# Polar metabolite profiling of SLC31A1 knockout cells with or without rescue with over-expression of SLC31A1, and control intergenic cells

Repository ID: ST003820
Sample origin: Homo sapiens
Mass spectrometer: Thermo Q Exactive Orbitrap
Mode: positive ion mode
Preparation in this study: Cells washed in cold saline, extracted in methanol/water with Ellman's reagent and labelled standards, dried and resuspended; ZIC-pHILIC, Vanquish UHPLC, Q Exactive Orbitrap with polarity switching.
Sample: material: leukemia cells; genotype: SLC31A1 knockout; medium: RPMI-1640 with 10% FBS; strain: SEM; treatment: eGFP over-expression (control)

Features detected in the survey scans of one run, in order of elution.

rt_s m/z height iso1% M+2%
521 198.043 3.1e5 - -
521 278.087 2.2e5 - -
523 192.050 1.0e6 - -
523 237.072 3.1e5 - -
523 168.032 2.8e5 - -
523 159.040 2.3e5 - -
523 224.076 1.7e5 - -
524 302.071 8.4e5 - -
524 184.144 4.2e5 - -
526 389.056 6.0e5 - -
526 84.044 3.8e5 - -
526 227.066 2.0e5 - -
527 102.128 2.4e6 10 -
527 497.060 2.4e6 - -
527 336.053 2.3e6 - -
527 285.047 1.9e6 - -
527 206.066 1.9e6 - -
527 177.043 1.7e6 - -
527 719.058 1.6e6 - -
527 391.053 1.6e6 - -
527 503.051 1.4e6 - -
527 283.050 1.4e6 - -
527 287.044 1.2e6 - -
527 707.076 1.0e6 - -
527 450.048 9.7e5 - -
527 395.047 7.8e5 - -
527 332.147 7.2e5 - -
527 721.055 5.2e5 - -
527 248.076 4.9e5 - -
527 605.063 4.9e5 - -
527 658.066 4.8e5 - -
527 660.064 4.8e5 - -
527 607.059 4.7e5 - -
527 328.114 4.4e5 - -
527 214.099 4.3e5 - -
527 289.041 4.2e5 - -
527 662.060 3.5e5 - -
527 609.057 3.3e5 - -
527 79.229 3.1e5 - -
527 161.056 2.7e5 - -
